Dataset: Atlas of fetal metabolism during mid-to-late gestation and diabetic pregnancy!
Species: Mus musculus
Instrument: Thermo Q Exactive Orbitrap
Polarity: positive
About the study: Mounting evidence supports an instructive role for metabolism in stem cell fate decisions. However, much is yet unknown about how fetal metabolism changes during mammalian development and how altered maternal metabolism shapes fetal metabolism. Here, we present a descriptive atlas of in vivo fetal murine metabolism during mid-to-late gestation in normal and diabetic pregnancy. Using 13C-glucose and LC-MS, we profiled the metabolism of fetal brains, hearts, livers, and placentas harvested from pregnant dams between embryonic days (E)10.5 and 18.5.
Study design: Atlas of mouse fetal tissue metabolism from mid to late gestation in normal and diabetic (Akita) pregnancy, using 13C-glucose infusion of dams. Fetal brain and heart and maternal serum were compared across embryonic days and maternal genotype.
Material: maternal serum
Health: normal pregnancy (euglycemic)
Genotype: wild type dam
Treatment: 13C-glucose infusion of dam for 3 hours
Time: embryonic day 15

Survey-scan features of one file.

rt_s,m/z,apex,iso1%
362,968.917,1.4e5,53
362,133.019,1.1e5,-
362,119.049,1.1e5,-
362,873.329,9.6e4,86
362,971.254,9.5e4,75
362,286.175,8.5e4,-
362,969.366,6.6e4,-
362,873.428,6.3e4,-
362,115.017,3.6e4,-
362,290.159,3.3e4,-
362,107.842,3.0e4,-
362,212.072,3.0e4,-
362,133.039,2.2e4,-
365,970.141,2.9e5,184
365,147.044,1.6e5,-
365,250.050,1.4e5,-
365,123.044,1.2e5,-
365,182.108,9.8e4,-
365,382.124,9.3e4,-
365,871.626,8.7e4,-
365,971.700,7.8e4,-
365,273.107,7.7e4,-
365,968.139,6.6e4,-
365,182.014,6.3e4,-
365,297.143,6.0e4,-
365,190.143,5.9e4,-
365,871.825,5.3e4,-
365,874.129,4.7e4,-
365,244.128,3.1e4,-
368,116.076,4.6e5,17
368,161.092,3.5e5,-
368,162.132,3.3e5,-
368,314.133,2.9e5,14
368,968.806,2.3e5,-
368,279.100,1.4e5,-
368,204.062,1.4e5,-
368,265.113,1.4e5,-
368,160.125,1.0e5,-
368,226.044,9.4e4,-
368,134.057,9.1e4,-
368,969.029,9.0e4,-
368,171.016,8.2e4,-
368,969.250,7.0e4,-
368,363.154,5.2e4,-
368,115.037,4.7e4,-
368,157.097,4.6e4,-
368,748.227,4.5e4,-
368,225.086,3.9e4,-
368,115.063,3.8e4,-
368,183.078,3.8e4,-
368,303.165,3.7e4,-
368,876.935,3.5e4,-
368,133.067,3.4e4,-
368,797.247,3.3e4,-
368,262.128,3.1e4,-
368,287.095,3.1e4,-
368,177.024,3.0e4,-
368,107.830,2.5e4,-
371,970.253,4.5e5,-
371,970.920,2.9e5,29
371,160.110,2.5e5,-
371,968.583,1.9e5,-
371,393.167,1.3e5,19
371,236.123,1.3e5,-
371,875.431,1.2e5,84
371,254.122,1.1e5,-
371,969.142,1.1e5,-
371,182.054,1.0e5,-
371,133.021,9.4e4,-
371,971.477,8.8e4,-
371,175.057,6.2e4,-
371,193.094,5.3e4,-
371,364.090,3.8e4,-
371,432.236,3.1e4,-
371,366.129,3.0e4,-
371,307.112,2.6e4,-
371,107.818,2.1e4,-
374,162.118,3.0e5,-
374,160.187,2.7e5,-
374,160.140,2.0e5,-
374,160.081,1.4e5,-
374,971.143,1.3e5,45
374,365.173,1.2e5,-
374,162.098,1.1e5,-
374,160.138,1.0e5,-
374,873.529,1.0e5,58
374,162.081,8.2e4,-
374,162.022,7.6e4,-
374,873.927,7.1e4,84
374,122.117,6.7e4,-
374,973.814,5.5e4,-
374,122.095,5.3e4,-
374,969.476,5.2e4,-
374,180.068,4.1e4,-
374,972.701,3.7e4,-
374,237.195,3.1e4,-
374,288.143,2.8e4,-
374,242.113,2.7e4,-
374,348.175,2.4e4,-
377,162.056,4.6e5,-
377,162.119,4.1e5,-
377,163.109,2.9e5,-
377,162.084,1.9e5,-
377,162.121,1.8e5,-
377,162.103,1.8e5,-
377,162.125,1.7e5,-
377,162.096,1.3e5,-
377,161.130,1.2e5,-
377,162.101,1.1e5,-
377,970.031,1.0e5,-
377,206.044,9.9e4,-
377,202.070,8.6e4,-
377,875.833,8.5e4,80
377,219.097,7.7e4,-
377,873.727,7.1e4,68
377,971.589,6.3e4,130
377,972.035,6.0e4,104
377,414.225,6.0e4,-
377,206.102,5.5e4,-
377,871.726,5.3e4,68
377,213.084,4.9e4,-
377,382.199,4.3e4,-
377,974.038,4.3e4,-
377,244.078,4.2e4,-
377,350.153,3.7e4,-
377,338.164,3.3e4,-
377,149.026,3.2e4,-
377,124.097,2.7e4,-
377,306.024,2.6e4,-
377,281.266,2.6e4,-
377,195.122,2.2e4,-
381,160.112,2.6e5,-
381,160.078,2.3e5,-
381,224.112,2.1e5,-
381,160.157,2.0e5,-
381,188.034,1.8e5,-
381,875.230,1.0e5,104
381,162.123,9.8e4,-
381,192.105,9.6e4,-
381,202.082,9.0e4,-
381,873.628,8.2e4,55
381,160.152,8.2e4,-
381,875.130,7.6e4,103
381,175.082,7.4e4,-
381,972.589,7.1e4,-
381,225.120,6.4e4,-
381,344.133,5.1e4,-
381,877.136,3.9e4,-
381,377.140,3.8e4,-
381,146.980,3.7e4,-
381,178.107,3.3e4,-
381,236.072,3.2e4,-
381,208.190,2.6e4,-
381,199.169,2.2e4,-
381,232.117,2.2e4,-
381,106.086,2.1e4,-
381,206.066,2.1e4,-
381,434.333,2.0e4,-
384,144.101,3.2e5,10
384,970.808,3.2e5,21
384,247.128,2.3e5,-
384,386.194,1.0e5,-
384,876.033,1.0e5,95
384,144.982,8.1e4,-
384,212.063,7.8e4,-
384,385.127,7.7e4,-
384,213.063,7.1e4,-
384,349.207,6.8e4,-
384,176.105,6.2e4,-
384,872.026,5.9e4,-
384,874.932,5.6e4,-
384,112.076,5.5e4,-
384,875.030,5.1e4,110
384,169.122,2.8e4,-
384,311.020,2.4e4,-
384,90.092,2.1e4,-
387,876.335,1.1e5,64
387,175.045,8.8e4,-
387,875.331,8.2e4,-
387,220.081,7.5e4,-
387,286.118,7.4e4,-
387,260.073,6.6e4,-
387,276.154,5.4e4,-
387,378.138,5.3e4,-
387,873.228,4.9e4,-
387,190.118,4.6e4,-
387,281.163,4.5e4,-
387,116.143,2.6e4,-
387,180.159,1.9e4,-
391,148.060,1.7e5,-
391,276.143,1.2e5,-
391,192.122,1.0e5,-
391,147.022,7.7e4,-
391,876.634,6.6e4,-
391,129.066,5.1e4,-
391,443.201,4.8e4,-
391,104.059,4.2e4,-
391,104.043,3.9e4,-
391,260.123,3.8e4,-
391,274.110,3.0e4,-
391,250.073,2.7e4,-
391,156.102,2.3e4,-
394,419.137,7.7e4,-
394,342.201,5.8e4,-
394,221.018,4.7e4,-
394,133.097,3.9e4,-
394,104.099,3.3e4,-
394,224.185,1.9e4,-
397,163.053,2.8e5,-
397,315.157,2.2e5,-
397,199.036,1.9e5,-
397,247.057,8.0e4,-
397,262.128,7.1e4,-
397,149.128,6.3e4,-
397,334.138,5.9e4,-
397,302.099,5.3e4,-
397,402.104,4.6e4,-
397,216.062,4.4e4,-
397,156.032,4.3e4,-
397,230.102,3.6e4,-
397,334.125,3.0e4,-
397,423.182,2.4e4,-
397,246.108,2.2e4,-
400,361.170,3.2e5,14
400,262.102,1.4e5,-
400,186.062,9.1e4,-
400,185.055,6.3e4,-
400,174.033,4.4e4,-
400,215.138,4.3e4,-
400,389.115,4.3e4,-
400,318.938,3.5e4,-
404,168.076,3.0e5,-
404,413.096,2.9e5,-
404,205.068,2.2e5,-
404,102.128,1.9e5,-
404,328.113,1.0e5,-
404,315.079,8.1e4,-
404,263.111,7.3e4,-
404,435.077,7.0e4,-
404,351.157,6.8e4,-
404,127.050,6.0e4,-
404,211.088,5.4e4,-
404,220.117,4.9e4,-
404,229.129,3.7e4,-
404,136.042,2.9e4,-
407,176.128,3.1e5,-
407,248.112,1.5e5,-
407,212.105,1.5e5,-
407,76.040,1.2e5,-
407,202.068,1.1e5,-
407,275.123,9.0e4,-
407,206.132,8.7e4,-
407,238.091,8.2e4,-
407,210.061,7.9e4,-
407,256.102,7.9e4,-
407,192.050,6.7e4,-
407,268.092,6.2e4,-
407,208.088,6.0e4,-
407,322.105,5.7e4,-
407,383.202,5.6e4,-
407,272.133,5.3e4,-
407,383.216,5.3e4,-
407,757.013,4.7e4,-
407,192.086,4.7e4,-
407,232.081,4.3e4,-
407,190.049,3.9e4,-
407,973.481,3.8e4,-
407,196.080,3.5e4,-
407,260.088,3.1e4,-
407,236.112,2.8e4,-
409,162.076,4.2e5,14
409,200.112,3.4e5,-
409,302.070,3.3e5,-
409,189.106,3.2e5,-
409,176.077,2.9e5,-
409,120.078,2.9e5,-
409,122.027,2.8e5,-
409,264.107,2.7e5,23
409,212.061,2.5e5,-
409,212.176,2.4e5,-
409,228.107,2.2e5,-
409,116.045,2.0e5,-
409,280.109,1.9e5,-
409,263.068,1.7e5,-
409,165.075,1.5e5,-
409,146.060,1.5e5,-
409,256.164,1.3e5,-
409,293.097,1.2e5,-
409,127.039,9.8e4,-
409,210.097,9.6e4,-
409,169.080,9.0e4,-
409,246.096,8.6e4,-
409,197.007,8.5e4,-
409,219.097,8.3e4,-
409,282.940,8.0e4,-
409,301.073,7.7e4,-
409,144.065,7.6e4,-
409,203.014,7.2e4,-
409,166.070,6.4e4,-
409,212.135,5.6e4,-
409,442.981,5.6e4,-
409,254.068,5.3e4,-
409,257.149,4.7e4,-
409,195.087,4.5e4,-
409,140.034,3.6e4,-
412,229.112,4.3e5,13
412,310.112,4.2e5,13
412,145.049,3.4e5,-
412,274.089,2.9e5,-
412,290.153,2.5e5,-
412,212.111,2.2e5,-
412,707.073,2.1e5,-
412,308.090,1.9e5,-
412,240.117,1.8e5,-
412,320.073,1.7e5,-
412,270.127,1.7e5,-
412,278.109,1.6e5,-
412,198.042,1.6e5,-
412,219.026,1.5e5,-
412,340.046,1.5e5,-
412,213.094,1.3e5,-
412,339.076,1.3e5,-
412,198.128,1.3e5,-
412,198.024,1.3e5,-
412,307.109,1.2e5,-
412,292.102,1.2e5,-
412,198.087,1.2e5,-
412,302.143,1.2e5,-
412,350.100,1.1e5,-
412,168.096,1.0e5,-
412,326.093,9.9e4,-
412,404.101,9.8e4,-
412,444.055,9.6e4,-
412,277.099,9.1e4,-
412,307.025,8.4e4,-
412,85.029,8.0e4,-
412,185.103,8.0e4,-
412,216.086,7.5e4,-
412,342.043,6.9e4,-
412,276.118,6.5e4,-
412,179.040,6.3e4,-
412,79.451,6.1e4,-
412,212.078,5.4e4,-
412,218.102,4.4e4,-
412,212.121,4.3e4,-
412,299.134,3.8e4,-
415,234.096,3.8e5,18
415,235.092,3.6e5,9
415,120.053,3.6e5,-
415,120.074,3.2e5,-
415,239.123,3.1e5,-
415,332.094,2.8e5,-
415,306.147,2.8e5,-
415,429.170,2.6e5,-
415,338.049,2.0e5,-
415,120.058,1.8e5,-
415,342.149,1.8e5,-
415,308.113,1.7e5,-
415,721.052,1.6e5,-
415,120.072,1.4e5,-
415,309.116,1.4e5,-
415,208.063,1.3e5,-
415,336.052,1.1e5,-
415,446.052,1.0e5,-
415,174.076,9.8e4,-
415,272.123,9.2e4,-
415,237.106,8.9e4,-
415,367.133,8.8e4,-
415,151.069,8.7e4,-
415,124.087,8.6e4,-
415,177.043,8.3e4,-
415,79.229,8.2e4,-
415,669.178,7.9e4,-
415,79.007,6.8e4,-
415,360.148,6.4e4,-
415,177.069,5.9e4,-
415,285.046,5.5e4,-
415,287.142,4.1e4,-
418,121.062,4.7e5,-
418,120.047,4.6e5,-
418,120.069,3.8e5,-
418,120.059,3.7e5,-
418,176.091,3.4e5,-
418,120.056,3.2e5,-
418,212.086,2.3e5,-
418,179.054,1.9e5,-
418,120.084,1.9e5,-
418,358.196,1.7e5,-
418,161.091,1.5e5,-
418,84.045,1.3e5,-
418,178.070,1.1e5,-
418,348.169,1.1e5,-
418,314.134,9.1e4,-
418,135.066,8.8e4,-
418,102.066,8.8e4,-
418,212.052,7.9e4,-
418,395.185,7.6e4,-
418,392.120,7.6e4,-
418,218.149,6.7e4,-
418,235.080,5.7e4,-
